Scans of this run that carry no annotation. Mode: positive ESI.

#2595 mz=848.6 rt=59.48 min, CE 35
ProductMz,Abund
290.8,8
337.0,21
425.3,37
578.8,20
831.1,100
831.7,24

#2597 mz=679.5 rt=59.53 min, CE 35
ProductMz,Abund
331.3,37
389.3,31
445.5,39
487.3,71
503.5,29
545.4,100
603.5,97
621.5,67
661.4,29
679.7,49

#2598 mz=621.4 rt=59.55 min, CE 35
ProductMz,Abund
389.5,28
429.4,27
445.3,43
487.4,57
488.3,34
503.4,35
505.5,24
545.4,100
563.5,96
564.7,30

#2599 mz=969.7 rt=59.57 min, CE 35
ProductMz,Abund
561.3,39
563.6,15
662.0,18
677.6,27
719.7,22
893.7,21
911.4,19
912.0,31
912.7,24
969.8,100

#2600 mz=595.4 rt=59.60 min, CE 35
ProductMz,Abund
216.2,7
243.2,16
331.2,70
405.3,10
409.3,8
469.3,35
509.3,100
510.4,23
577.4,18
579.2,9

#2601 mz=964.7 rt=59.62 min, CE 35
ProductMz,Abund
735.5,11
822.6,4
848.7,32
947.4,100

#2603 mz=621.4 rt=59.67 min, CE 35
ProductMz,Abund
331.2,27
371.1,22
387.4,36
389.1,21
429.6,24
487.4,100
488.5,28
505.5,23
545.4,55
563.5,46

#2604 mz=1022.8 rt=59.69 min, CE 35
ProductMz,Abund
522.7,100
754.3,43
1003.0,66
1004.7,57
1005.5,36

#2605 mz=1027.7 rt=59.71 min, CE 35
ProductMz,Abund
661.6,25
719.6,13
737.3,9
794.0,10
893.7,30
895.0,8
911.3,8
926.7,9
969.0,10
1027.7,100

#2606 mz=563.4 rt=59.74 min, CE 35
ProductMz,Abund
255.4,35
275.3,28
331.2,45
389.2,100
429.3,36
447.3,35
487.7,45
504.8,43
505.7,40
506.7,32

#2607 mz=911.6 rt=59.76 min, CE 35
ProductMz,Abund
603.5,24
661.6,22
778.7,39
793.8,31
835.8,29
853.6,26
864.6,100
865.6,35
866.6,18
911.4,36

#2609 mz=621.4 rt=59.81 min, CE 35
ProductMz,Abund
387.6,40
429.3,100
447.4,35
487.4,74
488.6,41
503.3,34
505.4,35
545.6,38
563.6,79
564.3,31

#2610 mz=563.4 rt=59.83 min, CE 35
ProductMz,Abund
331.4,28
376.4,22
387.9,22
429.7,29
448.8,22
487.4,39
503.7,81
505.3,100
506.4,25
545.7,30

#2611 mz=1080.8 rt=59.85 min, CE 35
ProductMz,Abund
464.9,32
619.5,100
638.7,36
639.5,57
812.9,58

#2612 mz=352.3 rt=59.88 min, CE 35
ProductMz,Abund
127.0,9
310.7,27
311.4,100
328.4,8
329.1,53

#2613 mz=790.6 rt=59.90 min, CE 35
ProductMz,Abund
269.2,12
349.1,28
399.0,21
406.6,24
464.5,18
517.5,14
581.3,24
697.3,11
755.9,21
773.1,100

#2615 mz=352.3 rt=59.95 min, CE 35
ProductMz,Abund
126.9,7
310.8,21
311.4,100
328.8,59
329.5,4

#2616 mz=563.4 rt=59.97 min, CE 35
ProductMz,Abund
329.4,47
331.5,63
337.3,69
389.2,51
429.4,59
475.1,73
487.2,100
488.4,93
505.4,64
506.4,59

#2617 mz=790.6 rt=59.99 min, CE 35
ProductMz,Abund
232.9,17
349.0,29
406.7,10
474.9,10
523.4,16
639.1,11
735.6,10
754.8,12
772.7,49
773.4,100

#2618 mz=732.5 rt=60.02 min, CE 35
ProductMz,Abund
233.2,8
290.8,15
348.1,6
349.0,10
465.3,11
689.3,6
697.3,6
708.8,8
713.6,11
715.2,100

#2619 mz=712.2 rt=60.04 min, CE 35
ProductMz,Abund
526.3,33
527.3,9
542.3,100
543.3,22

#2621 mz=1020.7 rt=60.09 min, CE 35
ProductMz,Abund
663.3,69
920.3,67
936.2,57
966.5,85
974.8,100
981.1,53
984.0,71
984.8,46
1001.4,43
1002.6,77

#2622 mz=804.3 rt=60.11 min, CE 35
ProductMz,Abund
538.3,12
604.4,63
605.3,20
618.3,73
619.4,21
632.5,8
633.5,20
634.4,100
635.4,36
746.3,4

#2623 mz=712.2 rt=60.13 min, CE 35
ProductMz,Abund
356.3,5
446.3,6
526.3,40
527.4,9
541.8,22
542.4,100
543.4,23

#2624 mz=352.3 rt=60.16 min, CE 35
ProductMz,Abund
311.1,100
328.4,8
329.1,46

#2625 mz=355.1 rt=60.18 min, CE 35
ProductMz,Abund
267.0,100
285.1,9
313.3,5
337.3,7

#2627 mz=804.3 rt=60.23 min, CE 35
ProductMz,Abund
538.4,10
604.3,62
605.4,19
618.3,71
619.3,17
632.6,8
633.6,24
634.4,100
635.5,29

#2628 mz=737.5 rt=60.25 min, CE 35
ProductMz,Abund
331.4,46
545.2,64
563.2,54
603.5,100
621.6,28
661.6,71
662.6,39
679.4,67
680.7,27
719.1,77

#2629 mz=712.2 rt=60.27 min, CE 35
ProductMz,Abund
526.3,31
527.4,7
542.3,100
543.4,24

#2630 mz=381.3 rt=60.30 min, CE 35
ProductMz,Abund
242.7,11
261.0,12
309.0,23
322.8,13
337.2,12
353.2,24
361.4,22
362.6,13
363.2,100
371.2,15

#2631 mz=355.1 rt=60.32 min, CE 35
ProductMz,Abund
267.0,100
285.0,15
336.5,6
337.3,8
339.2,5

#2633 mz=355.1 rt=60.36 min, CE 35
ProductMz,Abund
267.0,100
284.8,14
337.2,6
339.1,5

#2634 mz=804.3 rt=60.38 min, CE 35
ProductMz,Abund
538.4,10
604.3,70
605.4,14
618.3,75
619.4,23
632.8,7
633.6,23
634.4,100
635.3,34
785.6,5

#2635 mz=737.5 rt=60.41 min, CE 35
ProductMz,Abund
567.8,20
575.4,26
603.4,34
620.2,23
675.1,40
678.1,40
679.6,48
690.9,29
719.2,100
720.4,34

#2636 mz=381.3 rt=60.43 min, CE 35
ProductMz,Abund
241.1,22
323.1,14
335.1,47
336.6,45
340.0,62
351.2,21
362.3,27
363.2,100
364.3,53
365.0,19

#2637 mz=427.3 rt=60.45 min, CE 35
ProductMz,Abund
367.3,13
368.0,15
380.8,19
381.4,100
383.3,20
385.5,25
386.2,19
398.1,20
408.5,30
409.3,73

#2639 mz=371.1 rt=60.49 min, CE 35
ProductMz,Abund
355.1,100

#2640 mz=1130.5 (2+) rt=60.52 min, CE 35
ProductMz,Abund
835.7,23
936.2,26
965.5,52
1036.7,46
1072.0,23
1085.0,29
1112.8,100
1173.6,49
1174.6,40
1206.5,34

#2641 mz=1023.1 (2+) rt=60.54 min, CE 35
ProductMz,Abund
900.3,20
964.2,20
970.3,25
976.8,20
988.2,43
1005.8,22
1008.0,17
1214.7,17
1279.8,100
1280.7,48

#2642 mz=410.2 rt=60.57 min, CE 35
ProductMz,Abund
317.1,4
351.2,100
364.2,5
368.1,7
369.0,25
391.2,4
392.2,14

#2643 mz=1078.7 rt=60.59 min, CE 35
ProductMz,Abund
328.6,33
825.5,37
838.8,68
878.6,35
947.0,64
1019.3,40
1046.1,34
1056.7,39
1060.2,100
1063.2,44

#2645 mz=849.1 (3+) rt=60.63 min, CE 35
ProductMz,Abund
662.3,86
837.3,84
838.0,69
927.8,100
978.2,93
978.9,76
1042.5,51
1043.2,57
1078.4,47
1135.9,46

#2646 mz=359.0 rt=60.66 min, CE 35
ProductMz,Abund
268.1,5
269.2,14
270.1,16
271.1,6
314.9,5
317.9,6
327.0,13
330.2,6
340.9,100

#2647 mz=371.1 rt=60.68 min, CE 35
ProductMz,Abund
353.2,8
355.0,100

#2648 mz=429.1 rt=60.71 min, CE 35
ProductMz,Abund
318.8,7
341.1,100
358.2,7
358.8,4
410.2,4
411.1,7

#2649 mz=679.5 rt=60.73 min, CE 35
ProductMz,Abund
508.5,17
513.4,20
603.0,18
619.9,35
621.7,29
633.3,34
635.2,22
637.8,22
659.2,20
661.2,100

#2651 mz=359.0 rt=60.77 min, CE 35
ProductMz,Abund
268.1,8
269.0,15
269.9,18
271.0,7
327.1,16
331.2,7
340.4,16
341.1,100
342.5,6
358.7,7

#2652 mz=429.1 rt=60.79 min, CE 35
ProductMz,Abund
318.9,4
341.1,100
358.0,6
358.9,4
411.3,5

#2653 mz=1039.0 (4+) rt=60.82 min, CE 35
ProductMz,Abund
661.6,36
863.0,38
979.8,43
1022.8,42
1242.7,59
1243.8,100
1313.1,42
1343.0,61
1667.8,41
1668.8,38

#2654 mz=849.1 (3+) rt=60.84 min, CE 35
ProductMz,Abund
662.4,100
663.5,37
678.4,24
810.4,22
927.9,18
978.2,40
1042.6,19
1043.3,24
1078.4,18
1135.3,18

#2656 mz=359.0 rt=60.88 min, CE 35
ProductMz,Abund
269.3,12
270.0,10
271.1,9
313.0,4
327.1,10
341.1,100
343.1,4

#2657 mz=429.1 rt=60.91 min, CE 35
ProductMz,Abund
318.9,5
341.1,100
357.9,4
358.6,6

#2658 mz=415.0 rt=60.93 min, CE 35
ProductMz,Abund
326.9,100
344.6,8
369.2,10
396.2,9
397.1,11
399.0,6

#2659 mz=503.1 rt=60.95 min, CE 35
ProductMz,Abund
221.2,7
281.1,100
298.8,8
341.1,11
415.1,27
457.1,5
482.9,6
484.4,8
485.2,13
493.7,5

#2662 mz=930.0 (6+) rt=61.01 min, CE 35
ProductMz,Abund
862.8,38
888.2,39
906.8,49
911.7,100
913.8,44
918.2,40
960.7,43
1133.5,48
1187.6,41
1205.3,40

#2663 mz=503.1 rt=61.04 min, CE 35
ProductMz,Abund
221.0,8
265.0,5
281.1,100
298.6,7
341.2,10
415.0,27
484.6,8
485.2,12
493.1,5

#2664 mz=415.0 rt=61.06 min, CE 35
ProductMz,Abund
327.0,100
344.8,10
369.4,5
396.2,7
397.2,8
399.2,5

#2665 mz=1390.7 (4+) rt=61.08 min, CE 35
ProductMz,Abund
1173.3,62
1281.4,67
1313.9,60
1316.4,65
1481.3,66
1523.8,71
1627.0,83
1791.4,100
1905.6,86
1923.5,70

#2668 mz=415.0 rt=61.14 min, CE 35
ProductMz,Abund
295.4,4
327.0,100
344.1,4
344.8,11
369.1,8
396.4,12
397.2,8
399.2,6

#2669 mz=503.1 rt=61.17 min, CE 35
ProductMz,Abund
221.1,8
265.1,6
281.0,100
298.0,5
298.9,5
341.0,9
415.0,36
456.9,5
483.9,7
485.1,16

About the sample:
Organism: Homo sapiens
MS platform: Thermo LTQ XL
Sample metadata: treatment: exercise on treadmill; fraction: gel slice C; method: gel loaded with 2ug_Protein; material: sweat; chromatography: Reversed phase; Easy-Spray PepMap 50µm x 150µm, 100Å, 2µm
Dataset: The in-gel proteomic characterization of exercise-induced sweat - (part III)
